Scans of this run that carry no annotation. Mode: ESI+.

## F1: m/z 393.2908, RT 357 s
Dominant [above 60% of base peak]: 376.2591. Minor [5-25%]: 377.2630, 302.1848, 293.1889, 292.1989, 209.1299. Trace [below 5%]: 378.2665, 218.1270, 275.1757, 294.1994.

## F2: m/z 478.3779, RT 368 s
Dominant [above 60% of base peak]: 104.1076, 478.3739. Major [25-60%]: 132.1025. Minor [5-25%]: 149.0965, 165.0930, 189.1243, 105.1119, 447.2369, 133.1049, 203.1483.

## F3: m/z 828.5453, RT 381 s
Dominant [above 60% of base peak]: 299.2566, 440.2755. Major [25-60%]: 300.2603. Minor [5-25%]: 422.2670, 441.2773, 437.1938, 379.2224, 155.0098, 268.2628, 423.2667.

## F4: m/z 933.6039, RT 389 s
Dominant [above 60% of base peak]: 494.3220. Minor [5-25%]: 184.0719, 495.3246, 104.1065, 440.2808, 299.2569, 317.9380, 493.1782, 598.2090, 462.2668.

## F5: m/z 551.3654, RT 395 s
Dominant [above 60% of base peak]: 180.1012. Major [25-60%]: 136.1113, 259.1788. Minor [5-25%]: 300.1799, 260.1807, 301.1866, 181.1053, 516.3868, 426.2706, 165.0888.

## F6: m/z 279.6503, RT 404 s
Dominant [above 60% of base peak]: 184.0728, 216.9798, 125.0000. Major [25-60%]: 240.0997, 172.9514, 190.9643, 154.9426, 136.9293. Minor [5-25%]: 110.9772, 198.9638.

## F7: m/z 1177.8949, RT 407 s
Dominant [above 60% of base peak]: 357.2783. Minor [5-25%]: 358.2818, 375.2889, 785.5917, 339.2679. Trace [below 5%]: 786.5973, 376.2927, 359.2837.

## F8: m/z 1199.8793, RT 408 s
Dominant [above 60% of base peak]: 415.2813. Minor [5-25%]: 416.2848, 807.5732, 433.2919, 808.5777. Trace [below 5%]: 417.2887.

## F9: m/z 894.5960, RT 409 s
Dominant [above 60% of base peak]: 361.2728, 502.2949. Major [25-60%]: 362.2750. Minor [5-25%]: 503.2984, 484.2825, 501.3523, 330.2839, 501.3150, 216.0647, 269.2230.

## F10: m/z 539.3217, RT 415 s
Dominant [above 60% of base peak]: 483.2484. Major [25-60%]: 104.1070. Minor [5-25%]: 146.9814, 337.2733, 473.1976, 502.3280, 337.2053, 184.0722, 484.2500. Trace [below 5%]: 503.3321.

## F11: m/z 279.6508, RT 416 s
Dominant [above 60% of base peak]: 184.0733. Major [25-60%]: 216.9797, 104.1065, 124.9988, 198.9672. Minor [5-25%]: 136.9305, 190.9628, 172.9525, 180.9568, 112.9910.

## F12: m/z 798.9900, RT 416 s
Dominant [above 60% of base peak]: 104.1075. Major [25-60%]: 483.2496. Minor [5-25%]: 542.3220, 184.0709, 502.3307, 337.2759, 539.3176, 473.1959, 520.3505, 484.2495.

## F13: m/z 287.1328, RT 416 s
Dominant [above 60% of base peak]: 256.0021, 184.0735, 214.9400. Major [25-60%]: 240.0967, 125.0000, 237.9929, 188.9296, 196.9282. Minor [5-25%]: 268.3012, 231.9267.

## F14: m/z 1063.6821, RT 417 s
Dominant [above 60% of base peak]: 520.3406, 544.3388. Major [25-60%]: 184.0726, 104.1071, 545.3414, 521.3411. Minor [5-25%]: 542.3217, 483.2480, 543.3242, 502.3306.

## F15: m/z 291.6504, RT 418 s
Dominant [above 60% of base peak]: 184.0726. Major [25-60%]: 104.1076, 216.9773, 125.0004. Minor [5-25%]: 198.9655, 162.9473, 190.9634, 136.9325, 172.9516, 112.9896.

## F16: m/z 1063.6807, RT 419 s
Dominant [above 60% of base peak]: 520.3389, 544.3406, 184.0730. Major [25-60%]: 104.1069, 521.3428, 545.3421. Minor [5-25%]: 1063.6747, 542.3223, 502.3266, 546.3425.

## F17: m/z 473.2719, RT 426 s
Dominant [above 60% of base peak]: 433.2314, 313.2739. Major [25-60%]: 308.9454, 449.1950. Minor [5-25%]: 195.0020, 165.0918, 228.9766, 467.2057, 415.2233, 154.9411.

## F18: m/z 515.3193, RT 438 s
Dominant [above 60% of base peak]: 459.2481. Major [25-60%]: 104.1073, 313.2728. Minor [5-25%]: 146.9823, 478.3300, 184.0728. Trace [below 5%]: 240.1000, 449.1976, 216.9780, 460.2562.

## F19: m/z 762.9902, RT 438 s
Dominant [above 60% of base peak]: 104.1068. Major [25-60%]: 459.2487, 518.3200. Minor [5-25%]: 184.0728, 478.3298, 515.3118, 496.3385, 313.2759, 479.3333, 519.3250.

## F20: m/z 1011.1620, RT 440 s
Dominant [above 60% of base peak]: 518.3210. Major [25-60%]: 104.1074, 459.2483. Minor [5-25%]: 519.3242, 460.2502, 496.3395. Trace [below 5%]: 510.3543, 184.0719, 515.3147, 478.3307.

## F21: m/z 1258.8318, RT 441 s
Dominant [above 60% of base peak]: 104.1070, 518.3210. Major [25-60%]: 496.3399. Minor [5-25%]: 459.2482, 510.3569, 519.3210, 1013.6456, 478.3261, 1044.5759, 497.3423.

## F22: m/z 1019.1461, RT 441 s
Dominant [above 60% of base peak]: 496.3391. Major [25-60%]: 184.0726, 104.1073. Minor [5-25%]: 497.3418, 518.3193, 519.3226, 459.2467, 520.3288, 673.2425, 478.3256.

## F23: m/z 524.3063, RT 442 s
Dominant [above 60% of base peak]: 184.0736. Major [25-60%]: 478.3293, 104.1076, 339.2893. Minor [5-25%]: 163.0148, 125.0015, 496.3402, 494.2379, 155.0097, 185.0745.

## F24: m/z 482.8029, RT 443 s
Dominant [above 60% of base peak]: 339.2908, 184.0739. Major [25-60%]: 308.2948, 340.2951, 231.0284. Minor [5-25%]: 165.0906, 213.0176, 104.1099, 249.0402, 309.2990.

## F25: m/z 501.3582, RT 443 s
Dominant [above 60% of base peak]: 184.0731. Major [25-60%]: 186.0778, 185.0767, 501.3535, 104.1077. Minor [5-25%]: 499.3716, 337.2676, 499.3406, 187.0802, 459.2510.

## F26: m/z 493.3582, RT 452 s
Dominant [above 60% of base peak]: 184.0730. Major [25-60%]: 165.0903. Minor [5-25%]: 104.1069, 313.2747. Trace [below 5%]: 478.3272, 166.0950, 125.0012, 164.0846, 258.1074, 474.3334.

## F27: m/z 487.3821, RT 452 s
Dominant [above 60% of base peak]: 487.3752. Minor [5-25%]: 313.2760, 485.3586, 110.0631, 419.1680, 217.1212, 149.0933, 447.2426, 145.1002, 89.0098.

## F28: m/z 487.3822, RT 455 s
Dominant [above 60% of base peak]: 313.2722. Major [25-60%]: 314.2816. Minor [5-25%]: 315.2796, 485.3266, 91.0508, 447.2524, 155.0128, 247.0623, 189.1636, 193.0863.

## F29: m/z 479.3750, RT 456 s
Dominant [above 60% of base peak]: 165.0905. Minor [5-25%]: 166.0928, 339.2880, 164.0844, 442.3441, 205.1219, 308.2957, 149.0955. Trace [below 5%]: 109.1012, 443.3438.

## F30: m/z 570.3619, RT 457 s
Dominant [above 60% of base peak]: 184.0733. Minor [5-25%]: 104.1088, 185.0760. Trace [below 5%]: 552.3445, 251.1231, 86.0977, 258.1052.

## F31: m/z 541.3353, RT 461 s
Dominant [above 60% of base peak]: 485.2641, 104.1074. Major [25-60%]: 339.2892. Minor [5-25%]: 146.9809, 504.3413, 165.0894, 475.2113, 184.0725, 505.3481, 486.2633.

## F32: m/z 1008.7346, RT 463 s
Dominant [above 60% of base peak]: 544.3377, 522.3539. Major [25-60%]: 184.0736, 485.2632, 545.3428, 104.1075. Minor [5-25%]: 523.3584, 486.2688, 524.3616, 504.3422.

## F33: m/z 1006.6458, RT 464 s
Dominant [above 60% of base peak]: 522.3537. Major [25-60%]: 184.0731. Minor [5-25%]: 104.1070, 523.3555, 544.3369, 485.2584, 545.3413, 504.3416. Trace [below 5%]: 482.3622, 524.3612.

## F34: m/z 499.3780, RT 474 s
Dominant [above 60% of base peak]: 184.0729, 499.3734. Major [25-60%]: 337.2689. Minor [5-25%]: 469.3660, 415.3187, 496.3420, 338.2727, 497.3596, 497.3216, 185.0751.

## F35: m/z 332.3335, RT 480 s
Dominant [above 60% of base peak]: 240.2681, 91.0548, 332.3294. Minor [5-25%]: 241.2702, 92.0578. Trace [below 5%]: 286.8545, 242.2782.

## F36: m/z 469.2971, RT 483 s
Dominant [above 60% of base peak]: 155.0098. Minor [5-25%]: 98.9841, 189.1637, 187.1497, 190.1291, 159.1160, 161.1335, 189.1337, 205.1591, 177.1658.

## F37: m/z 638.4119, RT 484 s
Dominant [above 60% of base peak]: 134.0591, 152.0698. Minor [5-25%]: 153.0754, 205.1572, 135.0626, 223.1685, 134.0314, 331.2206, 243.2092, 451.3238.

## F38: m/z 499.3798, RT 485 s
Dominant [above 60% of base peak]: 499.3766. Major [25-60%]: 184.0740. Minor [5-25%]: 469.3680, 104.1068, 497.3721, 496.3376, 497.3293, 195.1007. Trace [below 5%]: 304.2305, 337.2562.

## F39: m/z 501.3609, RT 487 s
Dominant [above 60% of base peak]: 501.3545. Major [25-60%]: 499.3799. Trace [below 5%]: 104.1035, 166.1158, 184.0744, 278.1962, 170.9684.

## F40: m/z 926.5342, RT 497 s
Dominant [above 60% of base peak]: 484.2220, 371.1412. Major [25-60%]: 597.3071, 456.2210. Minor [5-25%]: 668.3415, 143.1209, 343.1474, 485.2232, 739.3814, 171.1131.

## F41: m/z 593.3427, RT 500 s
Dominant [above 60% of base peak]: 301.1543. Major [25-60%]: 180.1009. Minor [5-25%]: 302.1585, 466.2307, 184.0720, 467.2371, 181.1044, 299.1376. Trace [below 5%]: 303.1595, 371.2136.

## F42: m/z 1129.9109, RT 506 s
Dominant [above 60% of base peak]: 359.2931. Minor [5-25%]: 341.2820, 360.2960, 323.2729, 195.1384, 223.1674, 177.1657, 342.2931, 135.1201, 245.2242.

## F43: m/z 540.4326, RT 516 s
Dominant [above 60% of base peak]: 340.3210. Major [25-60%]: 283.2650. Minor [5-25%]: 341.3276, 102.0901, 123.1177, 284.2670, 366.3439, 540.4255. Trace [below 5%]: 285.2776, 408.2190.

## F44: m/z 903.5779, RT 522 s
Dominant [above 60% of base peak]: 903.5651. Trace [below 5%]: 333.1512, 477.2505, 575.0633, 485.3253, 97.0678, 176.9983, 297.1844, 485.1908, 437.2150.

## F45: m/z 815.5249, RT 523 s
Dominant [above 60% of base peak]: 815.5131. Minor [5-25%]: 517.2877, 184.0714. Trace [below 5%]: 533.2590, 165.0930, 477.2294, 459.2159, 396.2218, 379.2423, 700.1379.

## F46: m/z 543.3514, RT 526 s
Dominant [above 60% of base peak]: 487.2780. Major [25-60%]: 104.1076, 341.3045. Minor [5-25%]: 146.9821, 506.3596, 240.0970, 184.0706, 507.3624, 477.2267, 488.2734.

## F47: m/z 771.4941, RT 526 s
Dominant [above 60% of base peak]: 771.4872. Trace [below 5%]: 184.0697, 524.3737, 104.1055, 685.4002, 411.2465, 506.3535, 145.0141, 300.0967.

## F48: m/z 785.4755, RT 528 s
Dominant [above 60% of base peak]: 785.4661. Minor [5-25%]: 184.0740. Trace [below 5%]: 104.1084, 524.3701, 320.1708, 301.1192, 337.1340, 727.4578, 365.1418, 373.1407.

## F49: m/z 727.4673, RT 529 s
Dominant [above 60% of base peak]: 727.4600. Trace [below 5%]: 184.0728, 104.1069, 524.3740, 161.1293, 335.1665, 323.1658, 463.2469, 185.0788, 262.0822.

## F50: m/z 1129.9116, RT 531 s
Dominant [above 60% of base peak]: 359.2936. Minor [5-25%]: 360.2970, 341.2832. Trace [below 5%]: 323.2727, 195.1378, 342.2864, 249.1844, 361.3005, 149.1322, 263.2002.

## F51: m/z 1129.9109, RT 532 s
Dominant [above 60% of base peak]: 359.2937. Minor [5-25%]: 360.2971, 341.2831. Trace [below 5%]: 323.2726, 195.1377, 342.2869, 249.1848, 263.2000, 361.3005, 149.1319.

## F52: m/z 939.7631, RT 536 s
Dominant [above 60% of base peak]: 639.4862. Major [25-60%]: 357.2303, 640.4897. Minor [5-25%]: 339.2195, 375.2413, 358.2339, 641.4935. Trace [below 5%]: 340.2239, 376.2439.

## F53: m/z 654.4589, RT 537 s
Dominant [above 60% of base peak]: 336.1753, 355.1910, 337.1797. Minor [5-25%]: 339.1831, 354.1864, 299.1170, 334.1618, 356.1945, 368.1642, 271.0829.

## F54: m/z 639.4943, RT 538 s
Dominant [above 60% of base peak]: 357.2304, 339.2202. Minor [5-25%]: 375.2427, 358.2346, 340.2234, 321.2098, 639.4871, 376.2454. Trace [below 5%]: 380.2438, 359.2339.

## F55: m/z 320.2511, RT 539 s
Dominant [above 60% of base peak]: 121.0997, 107.0851, 139.1114. Major [25-60%]: 93.0673, 109.1018, 123.0808, 149.1262.

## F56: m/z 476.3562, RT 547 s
Dominant [above 60% of base peak]: 165.0902. Minor [5-25%]: 164.0837, 440.3262, 166.0953, 205.1225, 458.3361, 441.3307. Trace [below 5%]: 137.0949, 203.1056, 459.3368.

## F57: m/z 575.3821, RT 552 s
Dominant [above 60% of base peak]: 575.3765. Minor [5-25%]: 517.3696. Trace [below 5%]: 518.3709, 109.0984, 165.0817, 517.3139, 377.1830, 513.2426, 184.0752, 509.2478.

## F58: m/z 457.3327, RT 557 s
Dominant [above 60% of base peak]: 165.0918, 149.0955. Major [25-60%]: 455.3120. Minor [5-25%]: 321.2755, 199.1512, 161.1315, 183.0583, 137.0976, 432.2498, 133.1035.

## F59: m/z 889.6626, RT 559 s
Dominant [above 60% of base peak]: 457.3264. Major [25-60%]: 455.3122, 456.3181. Minor [5-25%]: 458.3311. Trace [below 5%]: 321.2764, 459.3409.

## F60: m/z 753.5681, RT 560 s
Dominant [above 60% of base peak]: 321.2386. Major [25-60%]: 457.3264. Minor [5-25%]: 322.2433, 455.3148, 456.3103, 458.3319. Trace [below 5%]: 455.2447, 189.0334, 323.2496, 165.0930.

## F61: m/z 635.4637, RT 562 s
Dominant [above 60% of base peak]: 355.2144. Major [25-60%]: 373.2259, 337.2054. Minor [5-25%]: 356.2170, 635.4559, 374.2314, 338.2107. Trace [below 5%]: 378.2327, 321.2397, 357.2168.

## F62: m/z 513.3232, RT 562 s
Dominant [above 60% of base peak]: 341.3055. Major [25-60%]: 342.3091. Minor [5-25%]: 184.0720, 155.0132, 104.1071, 173.0203, 125.0043, 285.2738. Trace [below 5%]: 185.0794, 355.2094.

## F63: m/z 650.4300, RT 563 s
Dominant [above 60% of base peak]: 371.1868. Major [25-60%]: 350.1542, 373.1890, 370.1891. Minor [5-25%]: 353.1749, 372.1909, 215.0580, 334.1580, 384.1592, 352.1722.

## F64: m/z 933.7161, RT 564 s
Dominant [above 60% of base peak]: 635.4551. Major [25-60%]: 636.4587, 355.2147. Minor [5-25%]: 337.2041, 373.2255, 637.4616, 356.2191.

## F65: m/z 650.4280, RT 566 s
Dominant [above 60% of base peak]: 371.1872. Major [25-60%]: 373.1887, 350.1541. Minor [5-25%]: 353.1755, 370.1894, 372.1906, 334.1581, 215.0584, 271.0829, 352.1706.

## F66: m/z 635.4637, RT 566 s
Dominant [above 60% of base peak]: 355.2148. Major [25-60%]: 373.2263, 337.2057. Minor [5-25%]: 356.2181, 338.2076. Trace [below 5%]: 184.0725, 321.2388, 374.2312, 378.2332, 357.2222.

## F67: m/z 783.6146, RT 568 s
Dominant [above 60% of base peak]: 485.3576. Major [25-60%]: 484.3524, 486.3651. Minor [5-25%]: 184.0730, 487.3720, 321.2758. Trace [below 5%]: 483.3429, 321.2393, 455.1438.

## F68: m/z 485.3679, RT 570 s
Dominant [above 60% of base peak]: 321.2751. Major [25-60%]: 322.2816. Minor [5-25%]: 337.2088, 355.2132, 483.3287, 173.1250, 310.3136, 123.0850, 161.1325, 194.1163.

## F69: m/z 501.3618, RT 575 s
Dominant [above 60% of base peak]: 499.3784, 499.3458, 483.3377, 165.0902. Major [25-60%]: 321.1991, 95.0768, 197.1313, 205.0745.

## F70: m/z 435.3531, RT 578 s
Dominant [above 60% of base peak]: 137.0587. Major [25-60%]: 177.0912. Minor [5-25%]: 191.1074, 163.0757, 138.0616, 207.1030, 321.2368, 433.2911, 189.0909, 253.1927.

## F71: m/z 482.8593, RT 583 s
Dominant [above 60% of base peak]: 321.2747, 165.0911. Minor [5-25%]: 322.2776, 109.1030, 166.0944, 480.3140. Trace [below 5%]: 147.1120, 186.0635, 227.1086, 205.1219.

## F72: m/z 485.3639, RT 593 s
Dominant [above 60% of base peak]: 485.3589. Minor [5-25%]: 321.2751. Trace [below 5%]: 322.2762, 337.2058, 165.0916, 188.0750, 483.3660, 126.0262, 127.0926, 393.2231.

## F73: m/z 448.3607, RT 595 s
Dominant [above 60% of base peak]: 191.1061. Major [25-60%]: 165.0897. Minor [5-25%]: 164.0835, 192.1082, 189.0913, 151.0759, 166.0932, 152.0825, 430.3431. Trace [below 5%]: 203.1066.

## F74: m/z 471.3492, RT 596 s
Dominant [above 60% of base peak]: 471.3441. Minor [5-25%]: 321.2773, 213.0877, 322.2811. Trace [below 5%]: 469.3294, 303.1792, 173.0635, 152.0794, 214.0881, 417.2342.

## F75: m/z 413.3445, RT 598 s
Dominant [above 60% of base peak]: 151.0763, 177.0910, 191.1066. Major [25-60%]: 165.0888, 189.0921, 205.1247, 203.1060. Minor [5-25%]: 123.0793, 217.1228, 152.0791.

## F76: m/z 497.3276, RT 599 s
Dominant [above 60% of base peak]: 155.0107. Major [25-60%]: 98.9839, 303.1820. Minor [5-25%]: 285.1755, 173.0216, 229.0428, 184.0739, 267.1600. Trace [below 5%]: 304.1837, 495.3449.

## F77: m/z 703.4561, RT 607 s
Dominant [above 60% of base peak]: 229.1531. Minor [5-25%]: 230.1583, 184.0733, 575.5069, 180.1051, 576.5179, 149.1320, 155.1023, 375.2476, 327.1716.

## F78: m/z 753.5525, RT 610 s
Dominant [above 60% of base peak]: 592.4329. Major [25-60%]: 593.4430, 610.4452. Minor [5-25%]: 328.1489, 608.4294, 718.5321, 594.4470, 733.5128, 611.4523, 165.0863.

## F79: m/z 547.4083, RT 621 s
Dominant [above 60% of base peak]: 311.1888. Minor [5-25%]: 293.1775, 329.1999, 312.1915. Trace [below 5%]: 330.2041, 334.2081.

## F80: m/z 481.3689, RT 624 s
Dominant [above 60% of base peak]: 481.3629. Minor [5-25%]: 479.3466, 451.3511, 225.0839, 397.3065, 479.2494, 163.1092, 311.1884, 321.2708, 452.3608.

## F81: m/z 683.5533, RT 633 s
Dominant [above 60% of base peak]: 353.2652. Major [25-60%]: 354.2708. Minor [5-25%]: 573.4895, 351.2500, 569.4520, 241.1933, 184.0734, 574.4906, 109.0989. Trace [below 5%]: 313.2685.

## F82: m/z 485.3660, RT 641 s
Dominant [above 60% of base peak]: 485.3595. Minor [5-25%]: 321.2774, 227.1030, 322.2755. Trace [below 5%]: 227.0804, 483.3130, 483.3545, 218.0187, 228.2288, 187.0728.

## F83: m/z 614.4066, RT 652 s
Dominant [above 60% of base peak]: 334.1606. Major [25-60%]: 335.1650, 295.0970, 332.1422. Minor [5-25%]: 278.0953, 277.0895, 275.0754, 333.1490, 309.1136, 337.1713.

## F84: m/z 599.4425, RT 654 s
Dominant [above 60% of base peak]: 337.2049. Major [25-60%]: 319.1928. Minor [5-25%]: 338.2068. Trace [below 5%]: 320.1963, 360.2197, 355.2136, 339.2166, 339.2019, 321.2013.

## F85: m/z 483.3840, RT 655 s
Dominant [above 60% of base peak]: 483.3816. Major [25-60%]: 481.3655. Minor [5-25%]: 321.2737, 189.1641, 319.2618, 339.2121, 203.1770, 137.0590, 203.1482, 253.1953.

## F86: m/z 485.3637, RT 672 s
Dominant [above 60% of base peak]: 485.3607. Major [25-60%]: 483.3821, 321.2752. Minor [5-25%]: 322.2806, 453.3763. Trace [below 5%]: 123.0403, 137.0600, 85.0309, 177.1175, 186.0620.

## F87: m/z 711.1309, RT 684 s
Dominant [above 60% of base peak]: 711.1255. Minor [5-25%]: 483.3898, 229.0036, 709.4504, 597.4750, 359.0345, 599.4966, 437.2101, 708.4501, 159.9803.

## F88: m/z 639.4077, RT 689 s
Dominant [above 60% of base peak]: 639.4023. Minor [5-25%]: 621.3880, 547.3430, 177.0887, 622.3911, 548.3472, 311.1584, 266.2906. Trace [below 5%]: 173.0780, 324.1439.

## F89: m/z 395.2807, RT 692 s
Dominant [above 60% of base peak]: 174.9892, 189.0059. Major [25-60%]: 203.0217, 173.0102, 177.0040, 176.9884, 116.9739, 190.9981. Minor [5-25%]: 184.9870, 148.9610.

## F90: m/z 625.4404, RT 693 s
Dominant [above 60% of base peak]: 622.0289. Major [25-60%]: 623.0320. Minor [5-25%]: 540.0059, 477.9897. Trace [below 5%]: 558.0162, 541.0092, 475.9928, 393.9717, 455.9881, 331.9543.

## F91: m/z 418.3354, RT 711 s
Dominant [above 60% of base peak]: 177.0910, 137.0590, 400.3336. Major [25-60%]: 138.0667, 136.0522. Minor [5-25%]: 191.1071, 163.0747, 401.3331, 185.0101, 175.0771.

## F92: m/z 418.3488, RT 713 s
Dominant [above 60% of base peak]: 177.0904, 137.0592, 400.3320. Major [25-60%]: 138.0667, 136.0518. Minor [5-25%]: 401.3365, 150.0670, 178.0942, 175.0741, 191.1064.

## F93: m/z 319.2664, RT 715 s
Dominant [above 60% of base peak]: 137.0601. Minor [5-25%]: 109.0664, 164.1027, 179.1299, 208.1044, 219.1367, 138.0620, 81.0716, 137.0901, 111.0732.

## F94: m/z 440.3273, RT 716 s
Dominant [above 60% of base peak]: 440.3261. Major [25-60%]: 158.0338. Minor [5-25%]: 305.2815, 160.0493, 165.0913, 339.2223, 159.0396. Trace [below 5%]: 137.0604, 199.0719, 321.2082.

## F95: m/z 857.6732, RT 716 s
Dominant [above 60% of base peak]: 441.3331, 440.3248. Minor [5-25%]: 442.3360, 437.1933. Trace [below 5%]: 438.1949, 441.2467.

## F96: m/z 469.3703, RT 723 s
Dominant [above 60% of base peak]: 107.0874, 193.0859. Major [25-60%]: 187.0323, 181.0878, 171.0805, 203.1064, 169.0428, 217.2016, 95.0806, 233.2005.

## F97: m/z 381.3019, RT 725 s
Dominant [above 60% of base peak]: 174.9902, 189.0055, 185.0122. Major [25-60%]: 199.0255, 176.9865, 191.0001, 203.0237, 130.9987, 170.9935, 157.0165.

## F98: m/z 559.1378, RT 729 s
Dominant [above 60% of base peak]: 559.1327. Minor [5-25%]: 300.0588, 301.0605, 227.0450, 286.0131. Trace [below 5%]: 225.0405, 224.0687, 223.0620, 226.0521, 287.0029.

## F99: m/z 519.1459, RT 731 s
Dominant [above 60% of base peak]: 299.0627. Major [25-60%]: 167.0548. Minor [5-25%]: 281.0492, 300.0619, 344.9779, 149.0437, 168.0534, 301.0685, 225.0377, 237.1077.

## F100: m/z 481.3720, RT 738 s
Dominant [above 60% of base peak]: 481.3676. Trace [below 5%]: 203.1062, 228.2296, 235.1271, 293.1351, 479.3511, 223.1690.

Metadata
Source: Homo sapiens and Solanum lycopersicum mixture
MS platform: maXis
Material: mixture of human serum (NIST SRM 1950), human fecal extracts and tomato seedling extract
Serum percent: 50
Extract: 70/30 methanol/water, SPE Oasis HLB
Data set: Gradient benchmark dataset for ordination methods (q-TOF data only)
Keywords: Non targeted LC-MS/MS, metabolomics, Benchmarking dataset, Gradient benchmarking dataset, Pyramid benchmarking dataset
